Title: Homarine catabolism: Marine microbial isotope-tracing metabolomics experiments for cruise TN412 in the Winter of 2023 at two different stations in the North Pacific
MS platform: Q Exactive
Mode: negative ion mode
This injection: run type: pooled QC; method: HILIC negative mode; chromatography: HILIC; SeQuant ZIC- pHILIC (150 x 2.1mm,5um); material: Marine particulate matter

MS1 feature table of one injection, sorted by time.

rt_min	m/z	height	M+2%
1.07	121.028	5.9e4	-
1.08	277.925	5.5e4	-
1.10	214.081	1.4e5	-
1.10	92.032	1.0e5	-
1.10	210.078	1.0e5	-
1.10	127.050	9.4e4	-
1.10	137.046	7.5e4	-
1.10	101.988	6.6e4	-
1.10	146.054	6.5e4	-
1.10	224.094	5.5e4	-
1.11	123.055	5.3e5	-
1.11	163.062	4.8e5	-
1.11	67.029	3.2e5	-
1.11	174.078	1.8e5	-
1.11	104.024	1.7e5	-
1.11	94.029	1.3e5	-
1.11	188.094	1.2e5	-
1.11	98.035	1.1e5	-
1.11	138.030	1.0e5	-
1.11	119.035	9.6e4	-
1.11	176.082	8.4e4	-
1.11	199.073	6.8e4	-
1.11	109.051	6.6e4	-
1.11	201.089	6.6e4	-
1.11	155.035	6.3e4	-
1.13	61.998	1.4e5	-
1.13	61.003	1.0e5	-
1.13	61.027	7.9e4	-
1.13	72.008	7.5e4	-
1.14	139.050	7.2e4	-
1.14	147.030	5.4e4	-
1.16	200.094	1.5e5	-
1.16	123.019	5.3e4	-
1.16	420.864	5.1e4	-
1.17	760.753	5.9e4	-
1.17	633.795	4.8e4	-
1.21	508.837	6.6e4	-
1.22	121.029	6.2e4	-
1.25	114.935	5.4e4	-
1.27	789.405	1.2e5	-
1.27	112.051	6.7e4	-
1.27	93.028	5.7e4	-
1.30	188.094	8.3e4	-
1.30	122.071	7.8e4	-
1.30	187.073	6.4e4	-
1.31	298.943	5.0e5	-
1.31	61.027	9.0e4	-
1.33	72.008	8.0e4	-
1.33	129.091	6.4e4	-
1.33	143.035	6.3e4	-
1.36	157.051	5.4e5	-
1.36	90.009	4.0e5	-
1.36	198.078	2.6e5	-
1.36	89.013	2.4e5	-
1.36	116.024	2.3e5	-
1.36	119.060	2.3e5	-
1.36	174.078	1.7e5	-
1.36	185.083	1.6e5	-
1.36	351.045	1.6e5	-
1.36	191.093	1.4e5	-
1.36	169.051	1.3e5	-
1.36	183.067	1.1e5	-
1.36	158.072	1.0e5	-
1.36	237.089	8.8e4	-
1.36	201.078	8.5e4	-
1.36	199.073	7.0e4	-
1.36	365.061	7.0e4	-
1.36	199.062	6.9e4	-
1.36	176.057	6.1e4	-
1.36	273.186	6.0e4	-
1.36	158.035	5.2e4	-
1.38	61.017	4.4e5	-
1.38	301.048	1.3e5	-
1.38	315.064	8.5e4	-
1.38	131.043	5.2e4	-
1.38	227.051	4.8e4	-
1.39	121.040	2.3e5	-
1.39	228.089	7.6e4	-
1.39	239.105	7.3e4	-
1.39	134.059	7.1e4	-
1.39	121.059	7.0e4	-
1.39	200.057	5.0e4	-
1.41	111.055	3.5e5	-
1.41	189.078	1.8e5	-
1.41	165.077	1.2e5	-
1.41	79.029	1.0e5	-
1.41	148.062	9.8e4	-
1.41	287.033	9.1e4	-
1.41	249.186	8.2e4	-
1.41	61.003	7.9e4	-
1.41	229.084	7.2e4	-
1.41	146.054	7.1e4	-
1.41	137.071	6.8e4	-
1.41	110.024	5.1e4	-
1.42	243.100	5.8e4	-
1.44	247.170	5.0e5	-
1.44	289.181	1.7e5	-
1.44	236.096	7.9e4	-
1.44	387.170	7.3e4	-
1.44	359.223	6.3e4	-
1.45	317.212	1.2e5	-
1.45	239.129	6.5e4	-
1.47	293.176	4.6e5	-
1.47	291.197	1.8e5	-
1.47	214.081	1.6e5	-
1.47	237.036	1.5e5	-
1.47	225.186	1.2e5	-
1.47	227.202	9.7e4	-
1.47	454.352	5.8e4	-
1.47	221.155	5.2e4	-
1.48	96.987	3.4e5	-
1.48	249.977	3.2e5	-
1.48	309.171	1.1e5	-
1.48	315.197	9.1e4	-
1.48	377.983	7.4e4	-
1.48	211.912	7.1e4	-
1.48	215.010	6.5e4	-
1.48	789.405	6.5e4	-
1.48	285.207	6.0e4	-
1.50	199.170	4.3e5	-
1.50	267.197	2.3e5	-
1.50	331.192	2.0e5	-
1.50	261.150	1.7e5	-
1.50	269.213	1.6e5	-
1.50	265.181	1.4e5	-
1.50	141.001	9.1e4	-
1.50	272.019	8.2e4	-
1.50	307.192	8.1e4	-
1.50	329.128	7.7e4	-
1.50	205.123	6.8e4	-
1.50	212.236	5.9e4	-
1.51	335.223	6.2e4	-
1.51	212.018	5.7e4	-
1.53	334.211	1.0e5	-
1.53	113.035	9.2e4	-
1.53	127.050	7.8e4	-
1.53	825.729	6.8e4	-
1.53	305.176	6.3e4	-
1.53	203.013	5.7e4	-
1.54	162.982	3.2e5	-
1.54	349.202	1.5e5	-
1.54	347.187	1.1e5	-
1.54	323.223	6.6e4	-
1.54	337.239	6.1e4	-
1.54	148.112	4.9e4	-
1.56	263.166	2.1e5	-
1.56	118.991	1.8e5	-
1.56	281.176	5.3e4	-
1.57	171.138	4.8e5	-
1.57	333.207	3.8e5	-
1.57	185.154	9.5e4	-
1.57	123.019	6.8e4	-
1.57	277.145	6.5e4	-
1.57	167.960	5.9e4	-
1.57	345.171	5.6e4	-
1.59	442.865	7.9e4	-
1.59	61.004	6.2e4	-
1.59	169.051	6.2e4	-
1.59	417.976	6.1e4	-
1.59	125.071	6.1e4	-
1.59	139.050	5.1e4	-
1.60	140.046	6.2e4	-
1.60	633.295	5.8e4	-
1.60	187.133	5.5e4	-
1.60	350.206	5.1e4	-
1.62	173.118	1.6e5	-
1.62	117.045	5.3e4	-
1.63	165.091	2.2e5	-
1.63	194.043	1.5e5	-
1.63	279.160	1.2e5	-
1.63	165.040	1.2e5	-
1.63	117.091	1.2e5	-
1.63	61.027	8.0e4	-
1.63	225.113	5.9e4	-
1.65	309.208	1.1e5	-
1.65	211.134	7.1e4	-
1.65	365.197	6.6e4	-
1.65	313.145	6.0e4	-
1.66	199.043	7.9e4	-
1.66	199.097	7.3e4	-
1.66	732.093	6.6e4	-
1.66	179.071	5.0e4	-
1.68	351.218	9.7e4	-
1.68	329.176	4.9e4	-
1.69	177.091	2.3e5	-
1.71	199.134	5.6e4	-
1.73	89.042	1.1e5	-
1.74	146.071	2.1e5	-
1.74	363.182	6.7e4	-
1.74	173.023	5.9e4	-
1.76	319.140	2.8e5	-
1.76	159.102	1.1e5	-
1.76	114.935	4.9e4	-
1.77	179.035	9.0e4	-
1.77	183.102	5.7e4	-
1.77	80.916	4.9e4	-
1.80	117.020	8.2e4	-
1.80	228.089	5.9e4	-
1.82	95.024	3.5e5	-
1.82	61.017	1.9e5	-
